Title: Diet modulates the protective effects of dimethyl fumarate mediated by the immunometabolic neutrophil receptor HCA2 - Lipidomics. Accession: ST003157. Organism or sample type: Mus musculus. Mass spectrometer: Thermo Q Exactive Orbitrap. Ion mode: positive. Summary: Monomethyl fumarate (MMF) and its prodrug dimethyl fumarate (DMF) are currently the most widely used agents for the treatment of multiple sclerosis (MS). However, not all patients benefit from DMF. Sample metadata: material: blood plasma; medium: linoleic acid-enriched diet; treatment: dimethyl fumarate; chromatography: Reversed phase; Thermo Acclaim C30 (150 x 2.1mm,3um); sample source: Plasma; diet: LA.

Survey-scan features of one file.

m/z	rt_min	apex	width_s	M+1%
1042.979	22.52	1.1e6	13	72
649.653	22.52	1.0e6	17	46
1047.934	22.52	3.4e5	15	78
995.904	22.55	2.2e6	12	66
965.936	22.58	8.2e5	11	40
969.889	22.58	4.2e5	13	65
934.923	22.58	3.5e5	11	68
939.878	22.58	3.3e5	11	72
1331.260	22.64	3.1e6	8	109
1030.981	22.64	1.3e6	11	71
1336.212	22.64	8.0e5	10	103
1035.936	22.64	5.1e5	8	71
913.863	22.64	2.7e5	10	65
1004.965	22.66	1.3e6	11	71
1009.921	22.66	4.7e5	11	73
1056.996	22.66	2.7e5	15	79
974.955	22.69	6.3e5	12	68
979.910	22.69	4.8e5	12	68
948.939	22.74	1.6e6	9	70
953.893	22.74	1.4e6	11	68
675.669	22.74	6.2e5	9	48
1071.013	22.76	1.2e6	11	76
1044.997	22.79	4.0e6	10	77
1049.952	22.79	1.4e6	10	75
927.878	22.79	1.2e6	8	63
649.654	22.79	1.1e6	10	47
922.923	22.79	1.0e6	8	67
1097.028	22.79	5.3e5	10	80
1075.968	22.79	4.2e5	13	75
1018.982	22.82	3.2e6	11	73
1023.936	22.82	1.3e6	9	72
316.188	22.82	4.3e5	873	-
992.965	22.88	4.2e5	12	76
927.822	22.88	2.5e5	14	62
1085.028	22.91	4.4e5	11	79
1059.013	22.94	9.7e5	11	78
1399.322	22.94	4.0e5	9	108
1063.968	22.94	3.6e5	11	77
1032.997	22.97	6.2e5	12	72
1037.952	22.97	2.6e5	10	76
786.605	23.00	2.9e6	7	49
760.589	23.00	1.1e6	7	46
812.620	23.00	6.3e5	7	46
740.680	23.00	5.2e5	7	45
810.605	23.00	4.8e5	7	54
712.649	23.00	4.1e5	7	-
766.696	23.00	4.0e5	7	51
548.507	23.00	3.1e5	7	33
684.618	23.00	3.1e5	7	-
768.711	23.00	3.0e5	7	41
829.803	23.00	2.9e5	7	62
820.743	23.00	2.9e5	61	58
715.625	23.00	2.5e5	7	-
853.731	23.00	2.3e5	60	61
813.690	23.00	2.2e5	7	52
738.665	23.00	2.2e5	5	-
879.747	23.00	2.1e5	68	60
1103.999	23.05	7.3e5	12	79
1073.028	23.08	3.0e6	9	76
1099.044	23.08	1.7e6	12	77
1077.983	23.08	1.2e6	9	78
1125.059	23.08	5.5e5	11	78
976.969	23.08	4.1e5	9	64
981.924	23.08	3.7e5	9	68
1247.096	23.08	2.4e5	10	83
1130.014	23.10	2.2e5	11	70
1047.012	23.12	1.6e6	11	71
1051.967	23.12	6.8e5	11	67
955.908	23.12	3.5e5	9	70
950.954	23.12	3.1e5	9	63
677.686	23.12	2.3e5	9	50
1113.059	23.20	5.6e5	10	78
1020.996	23.20	3.3e5	11	74
1118.015	23.20	2.3e5	11	90
1087.044	23.23	6.6e5	10	79
1091.999	23.23	3.1e5	10	75
1061.027	23.29	2.7e5	13	77
1127.075	23.36	1.8e6	9	81
1132.030	23.36	8.2e5	9	80
1101.059	23.39	2.0e6	10	80
1106.014	23.42	8.8e5	10	75
1075.043	23.47	5.8e5	12	79
1079.999	23.47	2.8e5	10	84
1141.090	23.54	2.1e5	11	90
1115.074	23.59	2.4e5	11	78
1160.061	23.72	2.8e5	12	87
1155.106	23.75	6.0e5	11	86
1129.090	23.77	6.5e5	10	82
1134.045	23.77	3.1e5	10	78
1433.360	24.85	2.2e5	11	108
1501.421	25.37	4.8e5	10	118
1506.375	25.37	2.6e5	10	116
1529.453	25.89	3.7e5	11	118
1569.484	25.91	3.0e5	12	123
786.603	26.49	4.7e5	6	50
369.352	27.90	6.3e5	6	28
788.617	27.90	4.1e5	7	49
812.617	27.90	3.5e5	5	49
666.620	27.90	2.2e5	6	-
786.602	27.97	6.6e5	9	56
